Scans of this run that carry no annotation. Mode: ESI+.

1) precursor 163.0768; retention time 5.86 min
105.034 100
106.037 25
146.065 9
79.015 7
66.993 7
144.089 7
83.109 7
97.067 7
100.912 7
131.051 6
115.059 6
65.959 6
117.070 6
132.064 6

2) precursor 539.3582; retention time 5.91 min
539.352 100
105.036 42
245.142 28
365.132 27
537.349 25
277.217 25
161.096 25
179.112 20
519.342 20
400.756 18
331.243 17
447.158 17
251.235 16
46.009 16

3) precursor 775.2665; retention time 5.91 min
365.136 100
366.137 24
433.287 9
184.077 8
125.091 7
437.297 7
771.444 6
419.247 6
436.276 6
278.221 6
435.277 6
773.493 6
293.211 5
191.110 5

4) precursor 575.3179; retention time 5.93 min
575.317 100
365.144 36
227.125 26
369.261 23
573.329 22
366.140 21
573.376 20
333.198 19
331.182 18
121.108 18
223.097 18
387.209 16
391.212 15
267.124 14

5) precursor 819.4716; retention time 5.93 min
819.471 100
563.232 29
171.099 27
477.278 27
475.342 27
815.473 26
121.102 24
245.134 24
817.548 24
475.271 24
104.103 23
478.260 21
227.124 21
152.113 20

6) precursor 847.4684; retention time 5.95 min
847.468 100
591.225 28
659.358 15
429.173 13
685.411 11
405.139 9
497.305 8
347.092 6
686.420 5
592.227 5
660.367 5
171.103 5
365.105 5
845.487 4

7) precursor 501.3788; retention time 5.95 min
313.275 100
227.129 84
314.279 55
245.137 53
125.098 52
171.101 51
183.115 47
228.135 44
243.129 43
293.210 39
189.118 38
186.079 33
148.081 31
213.109 31

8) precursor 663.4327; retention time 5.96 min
365.136 100
227.127 90
313.275 55
245.139 41
205.125 32
223.128 30
366.138 27
661.421 27
163.111 24
125.100 23
171.101 23
483.363 23
184.072 19
365.183 19

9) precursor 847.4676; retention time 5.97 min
847.468 100
591.227 20
685.415 19
845.440 16
845.522 15
405.136 15
429.172 13
347.097 12
151.114 12
539.343 12
433.267 12
659.363 11
591.332 11
345.210 11

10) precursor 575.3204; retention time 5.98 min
575.322 100
573.400 18
331.178 14
369.231 10
573.325 10
261.113 9
145.099 8
209.125 8
107.091 8
209.082 7
391.213 7
461.279 7
365.150 7
393.216 7

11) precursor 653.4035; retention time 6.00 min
653.404 100
184.073 59
651.408 9
465.300 9
125.001 6
185.077 5
466.296 4
151.115 4
157.068 3
403.240 3
448.286 3
493.323 3
175.111 3
339.229 3

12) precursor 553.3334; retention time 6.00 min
553.341 100
551.350 72
171.101 53
193.116 38
153.088 38
291.200 36
409.219 34
550.383 32
369.227 32
301.140 31
227.128 30
533.345 30
365.221 29
125.095 28

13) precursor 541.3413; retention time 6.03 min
541.348 100
261.108 40
539.351 32
267.154 26
301.138 17
333.211 16
168.112 15
262.114 15
107.085 12
237.170 12
265.138 12
263.162 10
263.127 10
173.135 9

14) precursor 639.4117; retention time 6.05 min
184.074 100
639.408 61
365.137 56
366.138 16
124.997 15
637.401 7
361.229 7
553.296 6
143.082 6
637.366 6
185.077 5
109.101 5
170.110 5
197.137 5

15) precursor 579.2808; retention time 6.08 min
301.140 100
302.144 28
149.061 26
577.328 23
576.405 21
577.367 18
305.209 18
389.224 17
193.123 15
577.417 14
518.312 11
133.098 11
221.120 11
266.114 11

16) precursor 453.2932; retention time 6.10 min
453.293 100
451.296 9
109.098 6
435.276 5
227.142 5
299.219 5
127.129 5
367.132 5
138.093 5
123.046 4
133.066 4
147.083 4
230.037 4
379.724 4

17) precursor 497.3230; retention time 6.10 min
497.320 100
494.345 6
495.335 5
97.108 4
481.358 4
463.725 4
429.772 4
479.389 4
275.251 3
494.794 3
237.152 3
341.285 3
123.079 3
459.295 3

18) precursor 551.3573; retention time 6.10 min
551.357 100
339.252 29
549.372 28
549.336 23
519.331 15
291.195 13
155.065 12
233.114 12
165.085 11
321.206 11
399.257 10
534.345 10
193.121 10
186.084 9

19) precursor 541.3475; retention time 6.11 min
541.346 100
539.356 19
538.350 7
129.060 3
338.320 3
414.260 3
245.139 3
171.097 2
155.106 2
319.227 2
263.248 2
333.206 2
267.127 2
527.356 2

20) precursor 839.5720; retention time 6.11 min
839.569 100
227.131 5
837.501 4
275.139 4
837.555 4
431.259 4
184.074 4
243.162 3
835.564 3
135.112 3
137.129 3
237.121 3
521.353 3
545.321 3

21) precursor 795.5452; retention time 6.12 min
795.544 100
227.133 3
171.097 2
793.501 2
389.268 2
184.078 2
119.086 2
229.139 2
436.264 2
479.211 2
792.421 2
97.101 2
251.134 2
163.142 2

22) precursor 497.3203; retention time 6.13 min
497.319 100
495.345 4
479.372 3
495.312 2
209.112 2
123.116 2
223.093 2
217.148 2
177.106 2
187.794 2
125.098 2
135.115 2
161.102 2
227.127 2

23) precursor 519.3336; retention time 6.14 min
519.333 100
517.383 10
517.348 5
227.126 4
311.270 4
228.136 3
245.136 3
481.355 3
516.389 2
503.302 2
171.102 2
482.348 2
333.199 2
184.077 2

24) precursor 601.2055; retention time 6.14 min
601.205 100
381.093 49
233.079 34
382.095 12
479.173 8
234.079 7
383.104 6
599.359 6
261.112 5
187.109 5
563.860 5
317.170 3
157.104 3
105.032 3

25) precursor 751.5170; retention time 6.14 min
751.518 100
749.450 3
747.440 3
453.293 2
530.364 2
421.265 2
173.132 2
748.438 2
437.198 2
455.206 2
733.463 2
339.264 1
581.344 1
291.197 1

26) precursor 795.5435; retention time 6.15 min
795.544 100
148.057 2
793.486 2
369.230 2
477.285 2
109.105 2
793.537 2
197.114 2
415.236 2
792.481 2
173.127 2
149.130 1
184.072 1
223.137 1

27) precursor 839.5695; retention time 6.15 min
839.571 100
184.074 6
836.529 4
193.120 3
837.478 3
837.532 3
125.093 3
836.571 2
835.504 2
228.126 2
170.111 2
835.468 2
130.087 2
788.911 2

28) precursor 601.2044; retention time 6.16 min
601.205 100
233.078 41
381.096 27
479.163 19
382.094 10
234.083 8
421.123 7
480.167 5
191.144 4
261.110 4
409.123 4
105.035 4
149.059 4
319.236 4

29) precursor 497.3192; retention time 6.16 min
497.319 100
495.321 6
495.275 2
217.143 2
337.273 2
494.326 2
479.372 2
344.680 2
229.196 2
102.064 2
167.108 2
105.071 2
126.060 2
474.378 2

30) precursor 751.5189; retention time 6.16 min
751.518 100
749.505 5
749.444 4
227.125 3
507.338 2
281.148 2
748.452 2
334.225 2
563.357 2
391.202 2
415.192 2
245.136 1
593.392 1
433.312 1

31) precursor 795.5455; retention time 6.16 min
795.545 100
293.203 2
451.328 2
793.484 2
125.093 2
431.265 2
261.168 1
469.232 1
475.329 1
303.160 1
339.146 1
155.065 1
467.292 1
793.543 1

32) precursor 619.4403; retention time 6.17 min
619.440 100
617.439 5
617.368 5
617.420 4
319.223 4
161.094 3
109.102 2
367.227 2
133.105 2
261.154 2
616.356 2
136.086 2
585.891 2
320.226 2

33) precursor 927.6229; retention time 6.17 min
927.622 100
925.537 4
195.108 4
924.557 3
263.128 3
415.206 3
109.099 3
121.099 3
671.480 3
681.384 3
487.227 2
639.371 2
466.314 2
275.194 2

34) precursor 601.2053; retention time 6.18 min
601.203 100
233.078 58
381.095 36
479.168 18
382.098 11
480.169 10
234.082 7
105.035 7
261.109 5
384.103 4
149.059 4
105.072 4
417.268 4
475.261 4

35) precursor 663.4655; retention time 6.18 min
663.465 100
184.074 4
661.444 4
365.135 2
171.121 1
154.089 1
660.409 1
195.097 1
201.179 1
475.344 1
547.359 1
291.185 1
335.185 1
227.129 1

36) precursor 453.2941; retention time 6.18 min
453.294 100
451.301 4
450.286 2
451.263 2
437.356 2
223.097 1
227.118 1
451.776 1
175.106 1
211.148 1
393.221 1
134.889 1
313.142 1
375.211 1

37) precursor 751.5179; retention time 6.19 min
751.518 100
749.440 7
437.222 2
565.371 2
125.089 2
747.448 1
159.114 1
389.200 1
749.557 1
267.159 1
593.347 1
291.196 1
427.213 1
84.051 1

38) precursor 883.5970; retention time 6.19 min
883.597 100
881.529 4
207.135 2
209.118 2
663.472 2
580.344 2
322.161 2
355.216 2
277.210 2
184.078 2
881.463 2
879.542 2
415.224 2
741.401 2

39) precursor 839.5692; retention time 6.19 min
839.570 100
837.518 2
291.187 1
185.098 1
837.574 1
637.357 1
184.089 1
185.074 1
835.540 1
227.130 1
837.458 1
350.199 1
145.099 1
537.325 1

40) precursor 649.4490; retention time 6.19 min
649.449 100
647.416 13
331.164 4
423.309 4
433.243 4
381.228 3
521.350 3
533.308 3
173.098 3
505.322 3
147.088 3
105.071 3
463.297 3
333.208 2

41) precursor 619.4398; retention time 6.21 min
619.439 100
617.414 2
125.057 2
617.366 2
169.085 1
319.215 1
617.311 1
193.101 1
375.257 1
435.216 1
165.122 1
245.140 1
261.186 1
377.278 1

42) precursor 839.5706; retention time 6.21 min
839.570 100
837.493 2
419.251 1
837.550 1
184.066 1
172.111 1
766.449 1
211.089 1
118.047 1
163.173 1
553.323 1
639.326 1
411.225 1
447.234 1

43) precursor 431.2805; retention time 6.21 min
431.280 100
429.317 5
394.354 4
429.259 4
428.273 3
429.370 3
323.269 3
183.115 3
205.097 3
147.117 2
191.109 2
412.358 2
306.166 2
278.981 2

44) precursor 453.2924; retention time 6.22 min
453.295 100
291.187 4
451.301 4
451.337 3
451.244 3
447.209 3
366.199 3
417.315 3
247.157 3
330.079 3
97.106 3
450.275 3
237.209 2
149.150 2

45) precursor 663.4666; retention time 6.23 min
663.465 100
184.076 3
661.410 2
365.145 1
349.199 1
150.096 1
645.380 1
361.198 1
291.166 1
293.147 1
229.138 1
521.329 1
247.173 1
321.243 1

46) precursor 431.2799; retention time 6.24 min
431.281 100
429.370 7
429.259 5
279.180 5
429.318 5
245.231 5
413.294 5
384.294 4
415.291 4
271.178 4
133.108 4
147.116 4
202.166 4
223.168 4

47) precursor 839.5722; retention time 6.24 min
839.572 100
837.526 5
271.165 3
281.167 3
351.220 3
543.325 2
191.108 2
227.129 2
395.211 2
107.084 2
837.451 2
695.412 2
279.150 2
503.287 2

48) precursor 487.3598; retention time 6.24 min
487.361 100
289.172 4
485.298 3
345.204 3
471.343 3
159.117 3
485.346 3
239.044 3
453.797 3
189.115 3
453.282 3
161.094 3
199.087 3
117.068 3

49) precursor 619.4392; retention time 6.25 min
619.439 100
617.365 2
617.400 2
616.404 2
393.321 1
169.091 1
121.102 1
229.158 1
203.105 1
322.254 1
211.100 1
239.145 1
393.268 1
470.816 1

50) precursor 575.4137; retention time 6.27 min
575.414 100
119.083 1
573.294 1
573.336 1
261.139 1
367.275 1
573.390 1
573.355 1
417.255 1
532.340 1
219.141 1
331.211 1
418.272 1
293.127 1

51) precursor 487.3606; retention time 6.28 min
487.360 100
233.145 2
123.115 2
485.287 2
453.291 1
370.193 1
242.209 1
365.258 1
464.153 1
482.193 1
213.087 1
241.168 1
475.392 1
160.137 1

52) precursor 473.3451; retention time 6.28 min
473.345 100
95.083 4
109.099 3
116.941 3
437.523 3
195.104 3
197.124 3
177.090 3
126.104 2
231.218 2
411.289 2
115.070 2
135.132 2
54.041 2

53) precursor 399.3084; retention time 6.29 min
399.309 100
306.068 6
267.211 6
97.927 5
117.053 5
191.076 5
245.139 5
107.080 5
311.296 5
119.085 5
187.119 5
96.041 4
169.124 4
245.974 4

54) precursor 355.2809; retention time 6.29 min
355.284 100
128.070 14
320.668 12
191.012 11
255.155 10
105.069 10
322.208 10
156.104 10
181.092 10
217.120 10
352.207 10
253.158 9
303.074 9
123.082 9

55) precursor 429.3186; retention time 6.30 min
429.317 100
411.366 5
277.207 4
119.093 4
123.002 4
223.129 4
175.132 3
199.087 3
163.082 3
293.145 3
231.248 3
173.093 3
194.108 3
93.079 3

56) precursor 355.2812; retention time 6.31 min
355.283 100
91.051 12
331.406 9
166.977 9
227.055 9
46.064 9
121.076 9
156.106 9
211.017 8
131.055 8
155.104 8
353.268 8
209.040 8
100.073 8

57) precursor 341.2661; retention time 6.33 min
341.266 100
158.979 10
289.138 9
287.207 9
161.101 9
207.169 9
175.103 8
183.142 8
52.036 8
310.187 8
125.041 8
187.176 8
155.027 7
321.248 7

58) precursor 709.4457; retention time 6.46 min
707.489 100
709.448 28
521.337 10
211.093 9
706.442 8
184.078 7
548.358 6
125.093 5
707.590 5
232.180 5
355.279 5
227.134 5
163.113 5
522.353 5

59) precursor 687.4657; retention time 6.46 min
685.412 100
227.128 70
171.101 57
245.139 32
184.074 32
415.238 31
125.095 31
397.225 29
651.436 28
241.148 26
481.363 25
473.304 24
123.082 24
652.466 22

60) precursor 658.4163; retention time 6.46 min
658.418 100
655.443 19
469.328 17
656.404 17
387.234 15
227.129 14
365.136 13
311.254 12
623.450 12
317.168 12
453.360 11
163.108 10
355.281 10
369.194 10

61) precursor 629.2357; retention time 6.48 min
629.235 100
317.171 75
261.110 41
95.082 34
409.121 32
163.076 24
171.122 24
133.096 20
107.083 20
105.029 20
627.395 19
191.108 18
119.088 18
319.218 17

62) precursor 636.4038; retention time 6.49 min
636.405 100
633.432 45
634.427 30
317.173 29
633.385 19
634.376 14
335.259 12
633.308 12
173.130 10
325.196 10
633.502 9
249.153 9
634.583 9
347.256 8

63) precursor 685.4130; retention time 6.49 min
685.414 100
683.419 72
227.125 65
481.348 46
496.352 41
682.447 40
429.164 39
125.096 34
683.454 33
482.358 32
415.233 31
681.454 29
171.106 27
233.147 26

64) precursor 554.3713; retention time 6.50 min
554.371 100
552.339 27
551.337 22
301.143 11
261.109 11
245.136 10
267.155 9
225.111 9
209.115 9
537.371 9
189.159 8
202.112 7
121.104 7
371.154 7

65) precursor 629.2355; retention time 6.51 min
629.237 100
261.111 63
317.172 32
507.198 22
409.123 20
627.392 20
105.038 19
183.117 18
109.097 15
105.067 14
333.171 14
173.136 14
410.130 13
592.882 13

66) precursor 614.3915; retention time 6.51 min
614.394 100
435.346 7
553.352 7
311.258 6
598.481 6
599.451 6
463.749 6
501.319 5
457.323 5
518.031 5
213.116 5
377.251 5
259.167 5
439.359 5

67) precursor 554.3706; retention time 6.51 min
554.373 100
551.338 20
552.335 12
537.372 8
171.105 6
253.143 6
552.405 5
133.085 5
419.288 5
131.087 4
111.084 4
389.138 4
491.302 4
213.165 4

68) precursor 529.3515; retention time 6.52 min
529.345 100
527.331 60
119.084 58
319.231 53
219.131 50
145.105 49
105.072 48
133.103 47
469.331 46
527.398 46
171.121 43
207.181 43
141.163 42
96.091 41

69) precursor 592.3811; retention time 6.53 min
592.378 100
551.340 15
589.401 15
589.383 12
590.380 12
225.103 10
589.370 10
311.254 8
121.102 7
552.340 7
223.156 5
573.463 5
590.335 5
305.157 5

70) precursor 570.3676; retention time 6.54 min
570.366 100
567.387 5
567.344 4
311.265 4
245.150 4
504.335 3
225.117 3
155.106 3
388.243 2
201.127 2
313.163 2
496.279 2
137.132 2
509.365 2

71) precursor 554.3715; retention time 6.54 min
554.372 100
552.353 21
551.367 18
551.353 16
551.334 12
267.149 10
291.286 7
215.118 7
311.252 7
425.216 7
195.103 7
528.996 7
173.159 7
225.085 7

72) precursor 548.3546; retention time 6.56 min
548.355 100
546.349 9
545.345 9
546.430 3
267.152 3
527.367 2
479.357 2
134.082 2
249.109 2
264.168 2
546.299 2
107.088 2
223.128 2
435.275 2

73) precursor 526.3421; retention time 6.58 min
526.340 100
109.103 4
523.351 4
261.148 3
95.088 3
523.386 3
491.380 3
123.112 3
337.284 2
483.383 2
375.300 2
181.124 2
209.116 2
143.106 2

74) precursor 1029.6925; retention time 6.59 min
1029.693 100
1025.626 11
517.250 9
1026.689 9
1025.684 9
1027.595 9
1026.570 9
499.336 8
1025.564 8
214.072 8
369.231 7
149.055 7
1026.625 7
153.075 7

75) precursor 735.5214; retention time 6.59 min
735.520 100
733.443 18
717.468 13
732.449 12
351.216 10
417.226 10
149.098 10
507.297 8
109.101 8
575.396 8
249.110 8
345.245 8
491.323 8
732.514 8

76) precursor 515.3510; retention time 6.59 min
513.357 100
287.152 40
121.099 39
513.246 39
401.298 38
333.197 34
144.077 33
471.425 33
123.044 33
125.098 32
483.336 32
222.088 29
174.120 28
210.111 28

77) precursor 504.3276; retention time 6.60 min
504.328 100
502.322 4
233.117 4
501.834 3
293.208 3
463.313 3
319.243 2
502.292 2
283.114 2
380.184 2
392.279 2
107.084 2
195.171 2
371.243 2

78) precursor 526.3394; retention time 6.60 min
526.339 100
209.121 8
524.353 7
523.353 7
321.240 6
233.118 6
508.378 6
388.252 5
227.118 5
144.075 5
225.183 5
420.184 5
97.063 5
136.144 5

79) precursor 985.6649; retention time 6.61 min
985.664 100
981.661 9
393.215 7
615.419 7
206.115 6
355.291 6
227.096 6
349.206 6
471.295 6
665.835 5
125.119 5
344.162 5
572.492 5
613.375 5

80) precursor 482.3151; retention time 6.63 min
482.314 100
199.149 3
201.163 3
357.239 2
189.137 2
249.185 2
177.162 2
175.113 2
467.347 2
480.365 2
131.090 2
385.304 2
407.395 2
283.156 2

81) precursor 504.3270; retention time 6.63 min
504.326 100
502.317 9
501.310 9
233.115 8
273.184 7
265.149 6
277.134 6
235.092 5
501.384 5
151.126 5
502.157 5
235.135 4
253.123 4
214.110 4

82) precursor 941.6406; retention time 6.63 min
941.637 100
489.302 4
400.307 4
501.324 4
939.598 4
939.578 3
220.198 3
616.433 3
804.452 3
937.570 3
231.117 3
727.471 3
565.335 3
99.085 3

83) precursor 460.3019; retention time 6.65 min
460.301 100
335.240 4
457.314 3
189.091 3
457.351 3
253.158 3
432.749 3
435.268 3
200.135 3
214.139 3
145.103 2
456.682 2
457.275 2
144.075 2

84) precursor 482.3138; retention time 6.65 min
482.313 100
479.352 9
187.143 5
105.067 4
480.314 4
479.294 4
133.149 4
191.180 4
113.938 3
327.170 3
184.074 3
215.148 3
163.076 3
147.120 3

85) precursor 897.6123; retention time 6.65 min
897.612 100
895.573 5
105.069 3
495.345 2
227.136 2
285.142 2
429.263 2
550.322 2
894.585 2
411.289 2
463.309 2
167.072 2
509.105 2
309.189 2

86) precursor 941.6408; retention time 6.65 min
941.635 100
939.561 13
107.088 12
171.104 11
937.591 10
491.316 9
938.572 9
615.405 8
739.409 8
207.101 8
437.253 8
647.441 8
592.828 8
575.470 7

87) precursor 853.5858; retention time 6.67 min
853.583 100
851.548 2
451.314 2
171.102 2
850.505 2
850.551 2
407.712 1
563.351 1
431.244 1
239.183 1
107.090 1
135.121 1
171.988 1
851.484 1

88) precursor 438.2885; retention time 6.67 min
438.288 100
435.300 4
133.103 3
278.125 3
321.195 3
261.187 2
369.185 2
133.082 2
183.139 2
155.134 2
221.114 2
357.240 2
411.172 2
139.116 2

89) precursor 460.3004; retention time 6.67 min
460.298 100
457.264 7
213.110 7
153.099 7
458.289 6
458.335 6
346.203 6
457.362 5
179.104 5
275.200 5
395.325 5
223.148 5
109.100 5
437.211 5

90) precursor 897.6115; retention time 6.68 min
897.609 100
207.101 13
895.532 12
895.578 11
895.556 10
894.603 10
895.567 9
249.146 9
893.540 8
893.581 8
227.131 7
121.100 7
189.126 6
167.108 6

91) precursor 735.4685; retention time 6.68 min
735.473 100
547.357 40
733.466 35
211.094 33
125.098 25
731.450 24
717.460 24
732.428 23
143.081 23
732.490 21
535.331 20
718.485 19
209.074 18
184.074 18

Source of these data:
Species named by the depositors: Homo sapiens
Acquired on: maXis
Preparation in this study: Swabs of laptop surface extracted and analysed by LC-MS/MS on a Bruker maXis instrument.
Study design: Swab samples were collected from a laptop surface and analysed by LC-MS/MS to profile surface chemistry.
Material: laptop surface swab
Setting: laptop surface
Project: laptop v3
Keywords: Laptop
